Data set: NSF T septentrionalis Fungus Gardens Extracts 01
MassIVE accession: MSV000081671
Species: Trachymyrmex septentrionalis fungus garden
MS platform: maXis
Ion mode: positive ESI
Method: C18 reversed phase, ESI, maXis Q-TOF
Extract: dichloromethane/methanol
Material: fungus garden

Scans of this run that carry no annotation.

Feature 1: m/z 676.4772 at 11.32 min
Vs, over 50%: 495.2660,551.3277,607.3923 | S, 15 to 50%: 439.2000,663.4641

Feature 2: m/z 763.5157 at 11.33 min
Vs, over 50%: 579.3591,705.5000 | S, 15 to 50%: 495.2711,551.3215,664.2985,664.3400,706.4985,707.5099 | M, 4 to 15%: 607.3773,727.4792

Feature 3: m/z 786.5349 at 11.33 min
Vs, over 50%: 551.3314,607.3844,663.4544 | S, 15 to 50%: 412.3715,491.4596,495.2654,496.2647,552.3308,553.3452,608.3893

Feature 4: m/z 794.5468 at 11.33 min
Vs, over 50%: 551.3262,607.3865,663.4576 | S, 15 to 50%: 552.3301,608.3918 | M, 4 to 15%: 195.0090,441.2198,495.2773,553.3542,727.4977

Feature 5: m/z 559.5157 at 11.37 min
Vs, over 50%: 559.5162 | M, 4 to 15%: 411.2610

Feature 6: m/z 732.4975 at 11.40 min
Vs, over 50%: 728.4850,729.4910 | S, 15 to 50%: 307.2686,663.4542,730.4821 | M, 4 to 15%: 184.0768,191.1089,281.2477,379.3040,664.4608

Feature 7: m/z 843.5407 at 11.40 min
Vs, over 50%: 565.2448 | S, 15 to 50%: 503.2371,566.2452 | M, 4 to 15%: 178.0905,182.1943,409.3429,504.2407,505.2507,506.1913,521.2445

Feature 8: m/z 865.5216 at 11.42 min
Vs, over 50%: 587.2213 | S, 15 to 50%: 309.2762,588.2297,865.5336 | M, 4 to 15%: 297.2785,307.2831,356.0766,555.0157,621.2882,727.4912

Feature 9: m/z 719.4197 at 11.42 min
Vs, over 50%: 579.3571,705.5002 | S, 15 to 50%: 453.2157,706.5068 | M, 4 to 15%: 454.2223,551.3259,580.3612,663.4567,719.4181

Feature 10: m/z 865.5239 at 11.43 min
Vs, over 50%: 587.2228 | S, 15 to 50%: 588.2321 | M, 4 to 15%: 237.0823,293.0624,299.0689,355.0668,361.2060,429.0820,727.4772,865.5305

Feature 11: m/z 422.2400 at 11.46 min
Vs, over 50%: 175.1115,329.1476,385.2853,420.2840

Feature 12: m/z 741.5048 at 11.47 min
Vs, over 50%: 741.5035 | S, 15 to 50%: 290.2452,337.2804,599.5004,696.5410 | M, 4 to 15%: 276.9576,280.2387,309.1332,331.2656,580.3745

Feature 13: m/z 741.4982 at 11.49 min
Vs, over 50%: 741.5039 | S, 15 to 50%: 259.2396 | M, 4 to 15%: 318.0533,337.1592,409.3692,454.2168,498.4502,632.4069,737.4916,738.5629

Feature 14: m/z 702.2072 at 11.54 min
Vs, over 50%: 453.2191,579.3558 | S, 15 to 50%: 327.0766,580.3585 | M, 4 to 15%: 283.0529,285.0221,300.0637,355.0800,356.0631,500.3322

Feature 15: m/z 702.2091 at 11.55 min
Vs, over 50%: 453.2198,579.3621 | S, 15 to 50%: 327.0776 | M, 4 to 15%: 224.0656,232.0444,283.2913,342.3285,355.0759,377.1904,467.2283

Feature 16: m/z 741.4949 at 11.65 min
Vs, over 50%: 741.5005 | S, 15 to 50%: 194.1266,231.0735,254.0720,374.2186,377.3264,433.2247,435.0839,461.1902,720.5693

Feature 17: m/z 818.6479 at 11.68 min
Vs, over 50%: 818.6505 | S, 15 to 50%: 281.2469,283.2622,306.1537,365.2125,550.4039,661.3336,662.5421,672.8582,815.0651

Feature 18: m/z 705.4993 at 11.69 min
Vs, over 50%: 453.2190,579.3585,580.3607,705.5001 | S, 15 to 50%: 311.2911,311.3255,328.0783,355.0688,356.0780,454.2272

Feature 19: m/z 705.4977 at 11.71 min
Vs, over 50%: 311.2917,312.2959,327.0747,453.2152,579.3550,580.3654,705.5001 | S, 15 to 50%: 266.1758,299.0637,454.2257

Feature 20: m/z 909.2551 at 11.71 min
Vs, over 50%: 239.0942,299.0585,355.0694,356.0684,359.0278,429.0899 | S, 15 to 50%: 341.0182,430.0899,431.0942,632.2505

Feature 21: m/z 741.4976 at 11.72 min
Vs, over 50%: 741.4966 | M, 4 to 15%: 177.1661,189.1991,233.1837,359.2949,370.2394,721.5312,739.4747 | W, up to 4%: 185.1263,189.1649

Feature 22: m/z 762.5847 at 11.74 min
Vs, over 50%: 762.5777 | S, 15 to 50%: 184.0745,579.3547,606.4594,650.4656,651.4548,705.4891,706.6420 | M, 4 to 15%: 361.0436,652.4584

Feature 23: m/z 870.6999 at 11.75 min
Vs, over 50%: 307.2610,309.2763 | S, 15 to 50%: 308.2714,310.2769,533.2606,591.2608,592.2655,593.2715 | M, 4 to 15%: 179.0642,291.2718

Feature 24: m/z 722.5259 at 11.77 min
Vs, over 50%: 579.3558,705.5010 | S, 15 to 50%: 453.2177,580.3610,593.3719,594.3801,706.5139 | M, 4 to 15%: 377.1925,454.2259,719.5098

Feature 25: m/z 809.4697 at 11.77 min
Vs, over 50%: 809.4635 | S, 15 to 50%: 805.6108,806.6154 | M, 4 to 15%: 293.1283,379.2098,429.2739,675.5295,679.4329,710.4375,807.6375

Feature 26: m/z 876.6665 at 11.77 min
Vs, over 50%: 876.6602 | S, 15 to 50%: 309.2801 | M, 4 to 15%: 188.1597,217.1529,308.2628,311.2873,337.6895,446.3366,809.4646,873.5778

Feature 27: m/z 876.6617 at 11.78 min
Vs, over 50%: 876.6650 | S, 15 to 50%: 231.0918,272.0300,312.2945,533.2625,594.2811,597.2850,739.4661 | M, 4 to 15%: 309.2910,593.4111

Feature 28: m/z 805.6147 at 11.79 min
Vs, over 50%: 805.6126 | S, 15 to 50%: 683.4223,684.4210,787.4820,788.4926 | M, 4 to 15%: 216.0897,435.2472,525.3497,600.5640,709.4465

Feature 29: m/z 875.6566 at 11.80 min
Vs, over 50%: 875.6509 | S, 15 to 50%: 307.2607,309.2785,311.2918,312.2977,477.3066,592.2746,593.2751,768.5740,872.5657

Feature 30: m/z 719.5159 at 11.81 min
Vs, over 50%: 579.3568,705.4962,719.5197 | S, 15 to 50%: 327.0865,453.2233,454.2110,580.3594,593.3704,594.3746 | M, 4 to 15%: 497.8162

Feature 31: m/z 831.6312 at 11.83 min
Vs, over 50%: 831.6288 | M, 4 to 15%: 285.0970,307.2619,308.2670,309.2804,310.2816,773.5988 | W, up to 4%: 267.0904,287.1024,444.3471

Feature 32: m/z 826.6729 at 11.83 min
Vs, over 50%: 307.2629,309.2773 | M, 4 to 15%: 265.0882,267.1026,275.1528,285.0939,308.2650,577.3156,705.5000,823.5964

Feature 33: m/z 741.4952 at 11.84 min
Vs, over 50%: 741.4972 | M, 4 to 15%: 720.5109 | W, up to 4%: 255.2220,346.0957,361.2321,575.4240,594.3672,676.5736,721.5065,722.5147

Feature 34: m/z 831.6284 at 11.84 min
Vs, over 50%: 831.6276 | W, up to 4%: 195.1069,249.1649,266.0764,267.0858,311.3026,355.0598,356.0647,551.2629,553.2758

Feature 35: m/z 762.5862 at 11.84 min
Vs, over 50%: 762.5900 | S, 15 to 50%: 650.4673 | M, 4 to 15%: 184.0763,261.1306,606.4503,687.5686,720.5905,759.6114,760.6115,760.6785

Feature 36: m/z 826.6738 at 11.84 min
Vs, over 50%: 309.2769 | S, 15 to 50%: 307.2608,308.2612,310.2824 | M, 4 to 15%: 201.1705,221.1118,262.1396,285.0956,285.1240,303.1585

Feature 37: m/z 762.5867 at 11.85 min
Vs, over 50%: 762.5934 | S, 15 to 50%: 579.3503,650.4570 | M, 4 to 15%: 184.0687,184.0838,539.3268,606.4776,651.4664,652.4692,705.5002

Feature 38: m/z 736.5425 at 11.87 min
Vs, over 50%: 719.5143,720.5165 | S, 15 to 50%: 453.2188,579.3565,593.3805,594.3824,721.5285 | M, 4 to 15%: 467.2414,595.3822,676.5745

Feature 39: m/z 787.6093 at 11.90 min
Vs, over 50%: 787.6039 | M, 4 to 15%: 262.1407,283.2694,382.2344,522.3959,616.5121,719.5219,720.6345,784.5740,785.5996

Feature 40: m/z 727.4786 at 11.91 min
Vs, over 50%: 727.4789 | M, 4 to 15%: 282.2718,328.0256,349.1764,361.3416,395.3231,475.4040,627.5557,706.5119,708.5063

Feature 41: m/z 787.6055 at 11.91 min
Vs, over 50%: 787.6030 | M, 4 to 15%: 309.2687,475.2192,673.5629,683.4391,727.4720,777.4417,783.5637,785.5896 | W, up to 4%: 785.5158

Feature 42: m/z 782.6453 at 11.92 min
Vs, over 50%: 307.2630,309.2798 | S, 15 to 50%: 741.4968,742.5037,762.6410 | M, 4 to 15%: 195.1390,308.2679,310.2903,720.5146,720.6043

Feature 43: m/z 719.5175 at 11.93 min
Vs, over 50%: 453.2195,579.3517,593.3783,719.5129 | S, 15 to 50%: 253.0033,327.0770,580.3988,705.5041,706.4889 | M, 4 to 15%: 621.4755

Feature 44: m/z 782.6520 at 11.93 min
Vs, over 50%: 307.2656,309.2782 | S, 15 to 50%: 310.2803,311.2773,721.6103,741.4993 | M, 4 to 15%: 308.2622,442.2448,696.5264,720.5272

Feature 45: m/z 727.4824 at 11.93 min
Vs, over 50%: 727.4788 | M, 4 to 15%: 281.1729,289.1144,436.3596,531.3541,553.3454,559.3461,608.4067,706.4796,710.6643

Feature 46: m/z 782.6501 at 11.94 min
Vs, over 50%: 307.2649,309.2798 | S, 15 to 50%: 184.0686,308.2647,310.2902,719.5098,720.5132,741.5022,742.4951 | M, 4 to 15%: 720.6156

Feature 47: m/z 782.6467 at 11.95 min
Vs, over 50%: 309.2751 | S, 15 to 50%: 184.0695,307.2627,720.5194,721.5238 | M, 4 to 15%: 501.3697,729.6223,741.4789,742.5016,743.4950

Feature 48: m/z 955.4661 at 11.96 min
Vs, over 50%: 601.1508,603.1503,677.1723,679.1797 | S, 15 to 50%: 602.1566,604.1476,647.1497,649.1226,678.1580,955.4586

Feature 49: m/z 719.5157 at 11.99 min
Vs, over 50%: 453.2150,579.3582,593.3689,717.5712,719.5206 | S, 15 to 50%: 327.0754,337.2855,467.2480,594.3712,706.5060

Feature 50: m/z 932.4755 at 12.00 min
Vs, over 50%: 654.1797,932.4774 | S, 15 to 50%: 593.1486,595.1730,596.1636,655.1772,655.2224,656.1711,657.1979,658.1854

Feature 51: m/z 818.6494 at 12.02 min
Vs, over 50%: 818.6436 | S, 15 to 50%: 433.2825,697.4209,706.5278 | M, 4 to 15%: 261.1736,660.5192,699.5900,707.5305,804.5349,814.6033

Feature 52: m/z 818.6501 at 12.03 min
Vs, over 50%: 818.6482 | S, 15 to 50%: 532.4030,697.4425,698.4429,793.0238 | M, 4 to 15%: 184.9609,243.1786,467.3041,504.9986,765.5839

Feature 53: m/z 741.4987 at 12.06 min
Vs, over 50%: 741.4976 | M, 4 to 15%: 239.0543,257.0647,720.5256,721.5269 | W, up to 4%: 221.0448,307.2645,310.2883,317.2103,595.3796

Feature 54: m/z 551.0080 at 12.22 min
Vs, over 50%: 327.7601,331.0028,367.2829,379.7944,385.9561,421.4911,469.1373,517.2139,529.0020,545.9619

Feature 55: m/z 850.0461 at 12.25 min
Vs, over 50%: 807.9966 | M, 4 to 15%: 298.9669,373.0811,599.1973,645.6829,647.2684,671.7971,697.6447,745.9937,809.0065

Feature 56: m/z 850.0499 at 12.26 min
Vs, over 50%: 808.0014 | S, 15 to 50%: 808.9968 | M, 4 to 15%: 194.8619,324.9149,441.7598,575.5194,577.2186,599.8583,622.1897,662.7049

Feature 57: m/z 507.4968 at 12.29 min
Vs, over 50%: 212.9456,319.0474,322.3348,322.7516,324.2360,382.7449,443.0390,451.5029,472.2090,477.7071

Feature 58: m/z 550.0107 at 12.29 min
Vs, over 50%: 215.9283,356.7592,363.7931,376.0292,379.8326,402.4221,407.8056,424.4688,508.4882,539.2179

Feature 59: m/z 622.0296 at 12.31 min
Vs, over 50%: 622.0284 | S, 15 to 50%: 377.3287,428.0536,443.2450,540.0112 | M, 4 to 15%: 214.9236,317.8391,373.7932,495.8194,584.7236

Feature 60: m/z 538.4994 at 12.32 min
Vs, over 50%: 289.9565,316.0387,347.0183,395.4802,402.7596,410.3770,475.2334,480.8029,488.4796,500.7457

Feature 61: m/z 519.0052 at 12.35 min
Vs, over 50%: 368.9756,386.4780,404.4887,424.4803,442.4868,451.4889 | S, 15 to 50%: 384.7417,446.2131,475.1166,507.4967

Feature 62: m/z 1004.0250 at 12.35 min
Vs, over 50%: 943.9885 | S, 15 to 50%: 922.0164,945.0097 | M, 4 to 15%: 361.7275,727.5522,771.8735,822.8817,844.6390,860.5179,1001.9314

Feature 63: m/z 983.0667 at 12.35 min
Vs, over 50%: 922.0128 | S, 15 to 50%: 923.0037 | M, 4 to 15%: 232.9214,244.9160,246.8711,249.0746,320.9050,852.4272,922.1530,943.9941

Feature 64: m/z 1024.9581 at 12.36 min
Vs, over 50%: 1001.9429,1003.9413 | S, 15 to 50%: 469.6944,922.0043,976.8613,983.9247,1002.9388,1011.9430,1013.9232,1024.9513

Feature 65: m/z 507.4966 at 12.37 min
Vs, over 50%: 222.9063,395.4834,424.4731 | S, 15 to 50%: 338.7850,348.3206,358.9656,380.8370,395.3950,414.7515,451.5024

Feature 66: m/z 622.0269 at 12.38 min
Vs, over 50%: 622.0248 | S, 15 to 50%: 400.2034,490.7846,540.0104,558.0104 | M, 4 to 15%: 403.0185,456.2621,467.9106,502.2633,511.7440

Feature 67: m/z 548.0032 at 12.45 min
Vs, over 50%: 302.1313,302.8134,350.9802,362.3523,384.4581,422.2045,434.7181,454.9304,526.9803,541.8755

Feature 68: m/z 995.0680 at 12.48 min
Vs, over 50%: 922.0148 | S, 15 to 50%: 683.0707,923.0122 | M, 4 to 15%: 402.2626,522.8104,712.1671,798.5148,799.9818,841.5869,902.6591

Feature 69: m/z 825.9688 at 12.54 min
Vs, over 50%: 825.9713 | S, 15 to 50%: 303.0369,574.8448,713.0569 | M, 4 to 15%: 311.0390,534.8523,554.9431,605.3821,688.7947,693.9930

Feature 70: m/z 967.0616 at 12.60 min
Vs, over 50%: 922.0095 | S, 15 to 50%: 445.8203,703.7150,751.7924,876.2165,922.9989 | M, 4 to 15%: 519.1915,743.7198,847.0114,852.6572

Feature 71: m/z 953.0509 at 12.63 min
Vs, over 50%: 922.0054 | S, 15 to 50%: 409.2282 | M, 4 to 15%: 482.3976,575.8807,680.7245,764.7255,861.8933,922.0912,922.1701,923.0516

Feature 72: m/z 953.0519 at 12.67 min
Vs, over 50%: 922.0082 | S, 15 to 50%: 386.4753,430.3360,649.6966,655.1744,691.5517,728.6316,923.0256 | M, 4 to 15%: 638.9442,924.0564

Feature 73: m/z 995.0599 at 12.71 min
Vs, over 50%: 922.0057 | S, 15 to 50%: 923.0231 | M, 4 to 15%: 339.1544,563.7831,654.6483,678.0999,817.0700,869.7056,924.0134,948.7506

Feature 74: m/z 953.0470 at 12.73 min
Vs, over 50%: 922.0131 | S, 15 to 50%: 686.2954 | M, 4 to 15%: 239.0974,277.1684,422.8984,499.4935,576.9990,697.7485,711.2592,923.0175

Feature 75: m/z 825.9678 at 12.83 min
Vs, over 50%: 825.9609 | S, 15 to 50%: 283.0815,535.9847,553.9315 | M, 4 to 15%: 263.9017,274.9771,277.1985,564.7416,629.0988,668.9396

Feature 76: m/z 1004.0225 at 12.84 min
Vs, over 50%: 943.9943 | S, 15 to 50%: 943.8784 | M, 4 to 15%: 227.1171,435.0122,672.8505,754.6325,799.6419,868.1055,921.9769,923.0057

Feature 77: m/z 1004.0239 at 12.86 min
Vs, over 50%: 943.9985 | S, 15 to 50%: 944.9875 | M, 4 to 15%: 385.8519,715.0018,741.6000,759.4880,760.8497,922.0026,945.1172,946.0226

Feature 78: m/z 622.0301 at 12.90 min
Vs, over 50%: 622.0271 | M, 4 to 15%: 251.0112,270.9898,374.3873,456.0025,456.9524,477.9840,506.7882,540.0060,558.0083

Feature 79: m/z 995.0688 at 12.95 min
Vs, over 50%: 922.0084 | S, 15 to 50%: 515.6827,923.0255 | M, 4 to 15%: 402.8489,565.4214,642.6857,672.3880,696.8986,740.1613,919.0398

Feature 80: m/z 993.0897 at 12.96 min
Vs, over 50%: 922.0107 | S, 15 to 50%: 923.0070 | M, 4 to 15%: 387.4775,400.4768,469.8949,538.4598,723.8359,784.9463,792.6992,872.9468

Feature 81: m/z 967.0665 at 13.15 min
Vs, over 50%: 922.0056 | S, 15 to 50%: 410.8962,646.7695,700.7542,923.0014,924.0087 | M, 4 to 15%: 409.3121,699.6390,750.9108,850.9484

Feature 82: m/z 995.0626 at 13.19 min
Vs, over 50%: 922.0093 | M, 4 to 15%: 385.0159,417.9623,582.7833,590.9000,741.2120,818.9148,923.0024,923.0427,967.8426

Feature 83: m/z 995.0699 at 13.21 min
Vs, over 50%: 922.0183 | S, 15 to 50%: 923.0082 | M, 4 to 15%: 364.9454,374.7764,687.7943,696.0188,748.0197,748.6846,841.5631,842.6888

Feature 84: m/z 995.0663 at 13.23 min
Vs, over 50%: 922.0076 | S, 15 to 50%: 923.0148 | M, 4 to 15%: 185.0401,360.9325,559.9691,618.8283,642.7612,659.2375,879.6439,924.9630

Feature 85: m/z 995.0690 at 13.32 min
Vs, over 50%: 922.0085 | S, 15 to 50%: 923.0127 | M, 4 to 15%: 225.1121,251.1298,381.9081,608.8289,624.6772,673.7960,882.7273,921.8568

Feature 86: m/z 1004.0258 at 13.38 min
Vs, over 50%: 943.9905 | M, 4 to 15%: 700.9702,725.6698,748.1983,792.7839,816.9562,820.6938,875.1166,922.0438,944.9850

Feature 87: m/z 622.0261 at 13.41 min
Vs, over 50%: 622.0287 | S, 15 to 50%: 477.9863 | M, 4 to 15%: 252.9871,287.9419,314.9633,347.1818,363.1106,405.0039,476.0109,558.0230

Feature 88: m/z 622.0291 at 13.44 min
Vs, over 50%: 622.0285 | S, 15 to 50%: 539.9992 | M, 4 to 15%: 310.8227,368.7561,375.7831,396.7929,434.8569,455.9914,458.3712,475.9785

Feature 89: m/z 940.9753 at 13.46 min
Vs, over 50%: 443.1206,480.4786,489.4847,510.5010,619.9256,698.7199,712.2448,743.5507,783.7150,902.0344

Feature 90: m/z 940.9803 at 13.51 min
Vs, over 50%: 213.0321,379.0002,401.9188,436.4120,541.6695,597.8577,629.7887,647.7363,708.7975,754.0248

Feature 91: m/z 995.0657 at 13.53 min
Vs, over 50%: 922.0056 | S, 15 to 50%: 399.8639,736.8691,922.9970 | M, 4 to 15%: 459.5632,534.0286,558.8875,708.6640,831.5737,877.8198

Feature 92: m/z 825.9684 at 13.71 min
Vs, over 50%: 825.9706 | S, 15 to 50%: 822.0054 | M, 4 to 15%: 417.1722,448.8953,571.7917,613.7598,686.9426,689.9938,784.0295,821.7704

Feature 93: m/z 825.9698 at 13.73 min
Vs, over 50%: 825.9665 | M, 4 to 15%: 474.1408,511.8175,552.1555,613.9154,645.7971,684.4565,706.8571,708.8005,822.0253

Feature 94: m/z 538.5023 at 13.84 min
Vs, over 50%: 207.0094,230.9694,234.9359,317.9431,320.9573,357.4111,364.9374,400.9258,414.4698,417.0623

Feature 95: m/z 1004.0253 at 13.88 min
Vs, over 50%: 943.9989 | S, 15 to 50%: 922.0233 | M, 4 to 15%: 447.1004,512.4974,557.7731,686.6412,754.8869,786.7406,944.9716,945.0092

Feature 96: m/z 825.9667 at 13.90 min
Vs, over 50%: 825.9713 | S, 15 to 50%: 553.9102,644.7207 | M, 4 to 15%: 348.9812,399.7319,514.2707,577.7268,603.7421,648.7709,730.0399

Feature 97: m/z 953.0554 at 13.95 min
Vs, over 50%: 922.0003 | S, 15 to 50%: 211.1289,541.0827,785.9189,914.0213,923.0202 | M, 4 to 15%: 582.0653,598.8674,636.6866,890.0305

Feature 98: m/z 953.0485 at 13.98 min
Vs, over 50%: 922.0084 | S, 15 to 50%: 424.4726,502.4613,578.8809,743.7174,923.0270 | M, 4 to 15%: 634.8254,675.2445,686.7341,923.9845

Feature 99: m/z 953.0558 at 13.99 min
Vs, over 50%: 922.0179,922.0652 | S, 15 to 50%: 923.0148 | M, 4 to 15%: 247.1379,413.0450,480.4810,490.0206,708.9020,709.0604,714.8450

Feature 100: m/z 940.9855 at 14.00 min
Vs, over 50%: 451.4778,569.0084,582.5461,598.8058,610.8605,662.1634,748.7186,772.8183,845.9870,847.0721
